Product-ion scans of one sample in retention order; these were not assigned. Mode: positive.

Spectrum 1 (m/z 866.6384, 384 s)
strong (>30%): 808.582
medium (5-30%): 866.637 184.072

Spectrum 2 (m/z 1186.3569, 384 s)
strong (>30%): 1186.343 806.561 784.584 808.583
medium (5-30%): 780.543 758.568 807.565 830.576 804.551 785.585 781.559 782.569 830.547 184.075 746.561
weak (<5%): 831.567 721.470 782.597 796.590 759.556 746.590 805.566 745.482 623.516 783.573 747.488

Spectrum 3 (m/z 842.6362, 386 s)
strong (>30%): 784.584
medium (5-30%): 842.634 184.074

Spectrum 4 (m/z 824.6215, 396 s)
strong (>30%): 766.571 184.073
medium (5-30%): 725.530 185.076 186.077
weak (<5%): 764.483 737.578 361.274 724.529

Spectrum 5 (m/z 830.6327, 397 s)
strong (>30%): 772.582
medium (5-30%): 184.073 743.575 771.491 647.500

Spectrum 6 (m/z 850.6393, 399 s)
strong (>30%): 850.627 792.587 763.597
medium (5-30%): 184.073 735.570 761.604 762.584 762.609
weak (<5%): 185.077 734.571 847.905 818.593 723.503 791.509 751.559 782.568 751.534

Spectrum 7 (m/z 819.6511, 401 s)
strong (>30%): 761.587 184.073
medium (5-30%): 760.587 185.076

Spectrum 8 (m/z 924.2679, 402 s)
strong (>30%): 924.270
medium (5-30%): 371.100 355.071 429.090 889.235 445.123 341.016
weak (<5%): 281.049 519.142 266.997 503.100 223.065 297.081 415.037 221.083 593.156 207.032

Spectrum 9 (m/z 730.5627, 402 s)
strong (>30%): 730.568
medium (5-30%): 589.516 184.072
weak (<5%): 712.587 712.613 550.552 265.274 549.535 532.545 264.268 185.076

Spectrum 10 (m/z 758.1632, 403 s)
strong (>30%): 184.073

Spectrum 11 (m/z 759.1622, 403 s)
strong (>30%): 184.074
medium (5-30%): 185.077

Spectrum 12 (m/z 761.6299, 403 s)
strong (>30%): 184.073 185.075
medium (5-30%): 759.157 125.000 184.961
weak (<5%): 86.098 497.342 184.856

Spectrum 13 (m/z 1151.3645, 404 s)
strong (>30%): 782.565 760.582 1151.358
medium (5-30%): 783.572 761.586 184.074 723.498

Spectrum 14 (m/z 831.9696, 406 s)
strong (>30%): 184.074 810.599 812.603 811.603
medium (5-30%): 649.507 811.630 773.502 648.562 185.076 760.570 600.522 773.582 773.539 744.598 627.557 599.488 782.569 783.577 772.501 772.558
weak (<5%): 127.005 813.695 808.574 773.473 748.589 810.650

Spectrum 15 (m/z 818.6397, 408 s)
strong (>30%): 184.073 760.585 810.600
weak (<5%): 786.599 677.546

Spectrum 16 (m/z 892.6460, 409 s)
strong (>30%): 834.592 892.654 793.553 652.543
medium (5-30%): 184.073 526.324 809.590 809.651 794.670 832.548 650.647 793.597 506.363 832.584 810.587 792.545
weak (<5%): 651.528 794.637 812.699 874.638 832.502 812.676

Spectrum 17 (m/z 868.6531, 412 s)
strong (>30%): 810.600
medium (5-30%): 184.073

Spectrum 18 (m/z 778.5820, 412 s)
strong (>30%): 637.552
medium (5-30%): 184.074 748.590
weak (<5%): 388.301 387.294

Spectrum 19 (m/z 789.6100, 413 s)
strong (>30%): 789.609
medium (5-30%): 184.074 185.077 186.078
weak (<5%): 787.089 187.081 125.000

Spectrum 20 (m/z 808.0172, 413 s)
strong (>30%): 787.605 786.602 184.074 788.604
medium (5-30%): 749.505 625.518 185.076

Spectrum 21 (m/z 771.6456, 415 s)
strong (>30%): 630.544 184.074
medium (5-30%): 628.538 629.539 185.076
weak (<5%): 342.309 343.313

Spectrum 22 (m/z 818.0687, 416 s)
strong (>30%): 818.073
medium (5-30%): 506.356 760.584 184.074 502.332
weak (<5%): 526.331 633.585 788.528 675.940 675.446 759.568 503.334 507.360 664.261 815.471 808.575 786.604 527.331 603.533 758.501 759.543 632.569 655.601 785.435 628.543 758.527 604.537 811.618 808.562 506.290 790.474 782.573 507.291 789.460 634.520

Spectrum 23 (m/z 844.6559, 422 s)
strong (>30%): 786.599
medium (5-30%): 184.073

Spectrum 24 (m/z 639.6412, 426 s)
strong (>30%): 639.636 534.523 88.114
medium (5-30%): 264.267 552.539 622.401
weak (<5%): 566.367 552.515 566.328 516.492 516.520

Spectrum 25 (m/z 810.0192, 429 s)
strong (>30%): 184.073 807.636
medium (5-30%): 750.522 626.514 785.647 775.532 748.551 785.675 749.509 750.585
weak (<5%): 759.633 125.001 782.618 626.570 624.581 781.620 784.604 651.545 783.626 748.580 603.525

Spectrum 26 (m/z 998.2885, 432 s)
strong (>30%): 998.289
medium (5-30%): 355.071 371.103 429.088 445.122 963.253 503.110 281.052 341.016
weak (<5%): 519.144 981.578 267.000 415.031 297.079 223.061 695.939 804.607 725.169 207.029 221.087 147.064 627.305 960.202 947.239

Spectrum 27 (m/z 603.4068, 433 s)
strong (>30%): 88.116 88.080 526.234 279.113 585.578
medium (5-30%): 262.242

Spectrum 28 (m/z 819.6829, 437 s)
strong (>30%): 760.531 720.549 579.535 759.506 761.589
medium (5-30%): 636.537 184.073 716.463 634.583 614.549
weak (<5%): 760.591

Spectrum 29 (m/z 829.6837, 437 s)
strong (>30%): 771.609 184.074
medium (5-30%): 688.574 386.278 385.277 444.324 770.594 730.551 445.330 445.316 337.275 770.620 811.583
weak (<5%): 769.614 769.491 797.637 589.538 508.279

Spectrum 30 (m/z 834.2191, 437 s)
strong (>30%): 834.217
medium (5-30%): 355.070 775.580 371.102 774.581 650.587 651.585 445.123 429.090 281.051
weak (<5%): 341.020 184.075 266.999 223.062 297.081 447.103 651.536 207.031

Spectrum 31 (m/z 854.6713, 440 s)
strong (>30%): 796.621 854.671
medium (5-30%): 184.073
weak (<5%): 794.618

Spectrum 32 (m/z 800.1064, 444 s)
strong (>30%): 184.073 788.615 789.616 800.105
medium (5-30%): 752.528 627.530 751.528 628.537
weak (<5%): 185.076 605.546 504.348

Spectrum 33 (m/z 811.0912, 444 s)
strong (>30%): 184.073 751.523 627.530
medium (5-30%): 788.615 605.546 752.528 146.982 628.532 774.571

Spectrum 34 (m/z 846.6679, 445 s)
strong (>30%): 788.615
medium (5-30%): 184.073

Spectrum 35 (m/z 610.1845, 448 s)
strong (>30%): 610.183 355.070
medium (5-30%): 575.503 339.289 281.050 311.258 221.083 266.998
weak (<5%): 400.985 415.037 593.515 577.126 489.053 313.275 147.065 337.272 326.969 371.101

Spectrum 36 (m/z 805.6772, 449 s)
strong (>30%): 805.672
medium (5-30%): 184.073
weak (<5%): 747.610 746.604 795.636 622.611 746.477 789.614 796.637 776.095 774.663 788.611 773.660 799.664 622.496 800.669 664.558 185.075 219.174 736.562 388.293 414.312 795.602 143.154

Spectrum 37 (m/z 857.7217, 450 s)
strong (>30%): 799.662
medium (5-30%): 184.073
weak (<5%): 797.638

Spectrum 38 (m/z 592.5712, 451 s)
strong (>30%): 574.556 262.252 592.565
medium (5-30%): 556.543 264.269 280.265
weak (<5%): 250.252

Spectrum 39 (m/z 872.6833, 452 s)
strong (>30%): 814.631
medium (5-30%): 184.073

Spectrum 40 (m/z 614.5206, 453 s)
strong (>30%): 614.521
medium (5-30%): 100.113 579.512 429.240
weak (<5%): 281.012 314.271 266.996 579.368 569.568 563.354 235.113 341.284 340.284 313.283 309.065 267.006 57.076 295.038 549.321 317.276

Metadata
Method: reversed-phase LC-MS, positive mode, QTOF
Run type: pooled QC
Dataset: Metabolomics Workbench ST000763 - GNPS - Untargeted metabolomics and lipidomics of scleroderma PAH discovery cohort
